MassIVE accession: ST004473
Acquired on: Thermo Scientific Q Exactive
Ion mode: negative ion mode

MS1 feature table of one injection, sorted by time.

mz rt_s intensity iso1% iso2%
128.072 674 3.6e5 - -
116.031 674 2.5e5 - -
197.055 674 2.4e5 - -
245.241 675 2.2e5 - -
202.072 675 3.6e5 - -
205.051 676 4.2e5 - -
125.900 676 3.9e5 - -
91.031 676 9.9e5 - -
75.009 676 8.0e5 - -
106.041 676 3.4e5 - -
184.998 677 1.5e6 - -
184.981 677 5.2e5 - -
118.083 677 2.4e5 - -
365.139 677 2.3e5 - -
118.001 677 2.1e5 - -
143.024 677 1.2e6 - -
148.052 677 5.9e5 - -
267.079 677 1.2e6 - -
131.091 677 8.3e5 8 -
122.045 677 6.6e5 - -
185.173 677 5.6e5 - -
104.035 677 5.2e5 - -
247.944 677 2.4e5 - -
247.947 678 2.9e5 - -
182.066 678 2.4e5 - -
309.132 678 2.4e5 - -
123.902 678 1.1e6 - -
156.027 678 6.0e5 - -
211.073 678 4.7e5 - -
116.972 678 3.3e5 - -
118.082 678 2.6e5 - -
249.069 678 2.3e5 - -
222.047 679 1.3e6 - -
189.077 679 3.4e5 - -
225.054 679 2.2e5 - -
431.181 679 8.0e5 - -
73.020 679 5.6e5 - -
373.164 679 4.4e5 - -
100.031 679 1.2e6 - -
91.031 679 1.0e6 - -
87.027 679 4.0e5 - -
233.103 679 2.5e5 - -
103.022 680 3.1e5 - -
243.091 680 2.9e5 - -
73.029 680 1.7e6 - -
75.000 680 7.7e5 - -
122.045 680 7.3e5 - -
102.046 680 2.4e5 - -
244.979 681 5.8e5 - -
116.972 681 3.5e5 - -
185.157 681 1.7e6 - -
119.017 681 7.8e5 - -
245.222 681 7.7e5 - -
239.077 681 4.8e5 - -
125.900 681 4.1e5 - -
215.033 681 2.8e5 - -
174.037 681 2.6e5 - -
158.939 682 3.0e5 - -
135.048 682 2.6e5 - -
244.954 682 2.4e5 - -
184.997 682 1.6e6 - -
116.973 682 2.8e5 - -
119.017 683 8.0e5 - -
166.062 683 1.1e6 - -
179.056 683 8.8e5 12 -
117.038 683 1.3e6 - -
86.000 683 9.5e5 - -
73.020 683 5.6e5 - -
393.142 683 4.7e5 - -
125.900 683 4.6e5 - -
191.020 683 4.1e5 - -
184.995 683 1.6e6 - -
118.023 683 1.0e6 - -
131.044 683 6.8e5 - -
145.030 683 3.6e5 - -
92.062 683 3.4e5 - -
186.080 683 3.3e5 - -
91.031 684 9.8e5 - -
183.070 684 9.8e5 - -
92.006 684 3.9e5 - -
118.000 684 2.3e5 - -
74.003 684 2.2e5 - -
326.097 685 2.5e5 - -
185.156 685 1.6e6 - -
247.102 685 1.5e6 - -
245.220 685 8.1e5 - -
75.009 685 7.5e5 - -
92.063 685 3.8e5 - -
369.153 685 2.8e5 - -
248.197 685 2.8e5 - -
118.082 685 2.5e5 - -
183.061 685 2.3e5 - -
75.000 685 6.8e5 - -
564.229 685 5.7e5 - -
381.150 685 4.1e5 - -
373.126 685 2.5e5 - -
74.044 685 2.3e5 - -
245.217 686 7.1e5 - -
231.082 686 6.1e5 - -
212.093 686 6.0e5 - -
99.009 686 4.4e5 - -
220.947 686 4.2e5 - -
92.062 686 3.4e5 - -
207.058 686 3.2e5 - -
77.015 686 2.3e5 - -
193.035 686 1.5e6 8 -
565.229 686 1.4e6 - -
250.076 686 5.9e5 - -
231.098 686 2.4e5 - -
184.997 686 1.7e6 - -
87.009 686 5.3e5 - -
115.040 687 5.7e5 - -
377.147 687 5.6e5 - -
453.163 687 4.4e5 - -
92.007 687 3.4e5 - -
244.951 687 2.6e5 - -
289.050 687 2.4e5 - -
100.031 687 1.1e6 - -
122.045 687 6.6e5 - -
244.978 687 6.1e5 - -
184.980 687 5.4e5 - -
73.020 687 4.7e5 - -
76.039 687 2.7e5 - -
86.000 687 9.2e5 - -
91.031 687 9.8e5 - -
118.082 687 2.2e5 - -
125.900 688 4.8e5 - -
245.244 688 2.3e5 - -
184.996 689 1.5e6 - -
92.006 689 3.6e5 - -
103.040 689 2.9e5 - -
247.948 689 2.8e5 - -
118.000 689 2.2e5 - -
74.003 689 2.2e5 - -
91.031 689 9.2e5 - -
220.948 689 3.7e5 - -
101.024 689 5.7e5 - -
232.083 689 3.1e5 - -
184.993 690 4.6e5 - -
303.145 690 2.2e5 - -
185.158 690 1.4e6 - -
378.141 690 1.3e6 - -
245.221 690 6.7e5 - -
115.076 690 4.6e5 - -
92.063 690 3.3e5 - -
248.198 690 2.7e5 - -
185.175 690 2.4e5 - -
86.000 691 9.2e5 - -
129.019 691 5.9e5 9 -
148.052 691 5.3e5 - -
184.980 691 4.5e5 - -
223.056 691 3.5e5 - -
221.159 691 3.3e5 - -
244.950 691 2.2e5 - -
125.900 691 5.6e5 - -
87.009 691 5.1e5 - -
73.029 692 8.7e5 - -
121.031 692 6.1e5 - -
275.114 693 6.1e5 - -
87.009 693 5.5e5 - -
244.976 693 5.7e5 - -
138.020 693 5.2e5 - -
92.006 693 3.0e5 - -
245.217 693 4.9e5 - -
106.041 693 3.7e5 - -
288.109 693 3.0e5 17 -
184.982 693 2.8e5 - -
114.056 693 2.3e5 - -
248.194 693 2.2e5 - -
185.155 694 1.1e6 - -
148.044 694 3.2e5 - -
92.062 694 2.5e5 - -
221.156 694 2.5e5 - -
304.061 695 1.0e6 14 -
87.009 695 5.6e5 - -
117.075 695 5.4e5 - -
244.979 695 2.4e5 - -
131.044 695 4.2e5 - -
244.972 696 3.4e5 - -
106.041 696 6.0e5 - -
115.077 696 5.1e5 - -
184.998 697 7.7e5 - -
138.020 698 1.5e6 - -
148.044 698 3.3e5 - -
285.002 699 4.9e5 - -
247.082 699 3.0e5 - -
140.964 699 2.2e5 - -
73.029 699 6.1e5 - -
174.041 699 2.2e5 - -
94.030 699 1.2e6 - -
106.041 699 3.6e5 - -
156.030 699 2.5e5 - -
103.040 699 2.4e5 - -
116.973 700 3.1e5 - -
184.998 700 3.5e5 - -
308.099 703 2.7e5 17 -
223.020 703 2.9e5 - -
179.038 705 8.3e5 - -
126.905 705 4.9e5 - -
140.964 706 2.2e5 - -
104.007 706 4.0e5 - -
141.071 708 2.2e5 - -
232.083 709 3.0e5 10 -
141.070 710 2.3e5 - -
114.936 711 7.9e5 - -
784.150 711 6.1e5 - -
391.572 711 2.5e5 40 -
189.041 712 5.1e5 - -
103.040 714 2.2e5 - -
106.041 714 3.1e5 - -
288.109 714 2.7e5 - -
152.002 715 3.3e5 - -
114.936 716 8.0e5 - -
135.021 718 2.8e5 - -
114.936 718 8.4e5 - -
296.942 720 8.5e5 7 10
172.958 720 2.3e5 - -
179.038 721 8.0e5 - -
140.963 723 2.2e5 - -
205.072 724 7.7e5 - -
142.996 727 4.0e5 - -
114.936 727 1.2e6 - -
191.056 727 2.6e5 - -
114.936 731 1.2e6 - -
296.952 731 1.2e6 6 48
235.954 731 2.8e5 - -
320.092 733 1.7e6 10 4
177.040 733 3.9e5 - -
100.986 733 2.2e5 - -
114.936 734 1.3e6 - -
347.103 735 2.8e5 16 -
181.010 738 4.2e5 - -
112.937 741 1.1e6 - -
262.093 741 2.4e5 17 -
140.964 741 2.2e5 - -
199.056 742 6.2e5 - -
148.053 743 4.6e5 - -
106.041 743 3.3e5 - -
116.935 748 8.7e5 - -
127.897 748 7.2e5 - -
132.868 748 2.3e5 - -
203.029 749 2.4e5 - -
126.905 750 4.2e5 - -
106.041 750 4.0e5 - -
126.905 752 4.3e5 - -
114.936 753 1.6e6 - -
200.054 754 1.2e6 8 -
126.905 754 4.1e5 - -
118.010 755 5.4e5 - -
304.135 755 2.3e5 - -
179.038 756 7.4e5 - -
259.091 756 2.9e5 - -
118.091 757 5.7e5 - -
118.009 757 5.0e5 - -
305.902 757 2.7e5 - -
74.025 757 1.1e6 - -
133.063 757 2.4e5 - -
158.043 757 3.8e5 - -
106.041 758 3.7e5 - -
145.989 758 2.5e5 - -
132.965 758 2.4e5 - -
306.253 758 2.2e5 - -
112.986 758 7.1e5 - -
72.009 758 5.5e5 - -
202.033 759 2.4e5 - -
146.102 759 2.7e5 - -
130.042 759 2.2e5 - -
74.025 761 1.1e6 - -
88.040 761 5.5e5 - -
144.067 761 4.0e5 - -
231.023 761 3.1e5 - -
132.966 762 2.7e5 - -
74.024 762 1.0e6 - -
145.990 762 4.3e5 - -
91.050 762 2.7e5 - -
100.040 762 2.2e5 - -
179.038 763 7.7e5 - -
118.014 764 3.4e5 - -
103.059 764 3.0e5 - -
118.010 764 4.9e5 - -
475.112 764 2.5e5 29 -
168.028 765 9.7e5 9 15
228.049 765 5.0e5 15 -
104.063 765 4.5e5 - -
175.036 765 3.9e5 - -
115.004 766 1.2e6 - -
72.009 766 4.7e5 - -
193.065 766 2.9e5 - -
613.161 767 8.2e5 - -
403.556 767 1.6e6 - -
406.002 767 3.2e5 26 -
369.072 768 2.4e5 - -
808.118 768 2.3e5 30 -
96.970 768 1.0e6 - -
272.089 768 6.5e5 11 -
404.057 768 5.5e5 29 -
635.143 768 4.1e5 28 -
614.164 768 2.3e5 - -
304.061 768 9.8e5 12 -
133.064 769 2.9e5 - -
141.071 769 2.2e5 - -
225.004 770 9.0e5 - -
305.903 770 5.9e5 - -
179.038 770 7.3e5 - -
173.057 772 6.6e5 8 -
118.091 772 3.7e5 - -
148.033 773 3.7e5 - -
440.133 773 1.5e6 20 3
118.010 773 3.6e5 - -
312.937 773 2.9e5 - -
132.965 773 2.8e5 - -
135.019 773 2.5e5 - -
140.963 773 2.4e5 - -
367.057 774 3.2e5 - -
306.248 774 3.1e5 - -
133.063 774 2.7e5 - -
114.936 775 1.0e6 - -
236.988 775 9.6e5 8 13
203.056 775 7.3e5 10 -
96.990 775 5.2e5 - -
370.127 775 4.3e5 17 -
217.072 775 4.0e5 - -
299.025 775 2.8e5 - -
118.013 775 2.8e5 - -
235.992 775 2.4e5 - -
239.998 775 2.2e5 - -
194.906 776 7.2e5 - -
96.929 776 6.3e5 - -
305.045 776 6.0e5 - -
563.124 776 3.5e5 27 -
766.109 776 3.0e5 29 -
426.026 776 2.3e5 - -
245.067 776 2.4e5 - -
106.041 776 4.1e5 - -
337.035 776 3.5e5 - -
260.058 776 3.1e5 - -
402.028 777 1.3e6 12 8
96.929 777 1.3e6 - -
132.965 778 2.3e5 - -
140.963 778 2.2e5 - -
118.010 778 2.2e5 - -
118.014 778 2.7e5 - -
118.942 779 1.1e6 - -
144.078 779 7.0e5 - -
305.544 779 3.3e5 - -
612.095 779 1.3e6 14 9
178.963 779 1.2e6 - -
302.534 779 1.1e6 20 -
293.019 779 5.7e5 - -
609.084 779 3.9e5 32 -
216.909 780 1.8e6 - -
174.937 780 1.3e6 - -
106.041 780 4.1e5 - -
241.994 780 3.8e5 - -
79.957 780 2.8e5 - -
254.950 780 2.3e5 - -
314.877 780 2.3e5 - -
97.959 780 1.5e6 - -
160.062 780 1.4e6 8 -
195.927 780 5.0e5 - -
88.988 780 1.2e6 - -
259.839 780 8.0e5 - -
176.917 780 3.0e5 - -
196.885 781 9.7e5 - -
144.078 781 9.0e5 6 -
252.915 782 4.4e5 - -
535.037 782 3.4e5 - -
129.019 784 1.2e6 12 14
136.892 784 1.2e6 - -
176.019 784 7.8e5 - -
203.056 784 7.2e5 - -
189.041 784 6.8e5 9 -
85.029 784 5.1e5 - -
135.895 784 4.9e5 - -
111.009 784 3.7e5 - -
103.040 784 3.7e5 - -
419.055 784 3.3e5 - -
353.078 784 2.4e5 - -
390.056 784 2.4e5 - -
194.906 785 1.3e6 - -
122.025 785 9.9e5 - -
87.009 785 7.3e5 - -
127.051 785 6.8e5 - -
236.988 785 5.8e5 - -
132.868 785 4.8e5 - -
157.014 785 3.9e5 - -
163.025 785 3.6e5 - -
219.051 785 3.6e5 - -
148.072 785 3.6e5 - -
299.025 785 3.5e5 - -
227.065 785 3.4e5 - -
156.028 785 3.3e5 - -
165.019 785 2.7e5 - -
134.865 785 2.5e5 - -
149.009 785 2.3e5 - -
566.124 785 2.3e5 - -
613.141 787 1.3e6 26 -
568.058 787 1.3e6 34 -
570.065 787 8.4e5 - -
135.040 787 6.5e5 - -
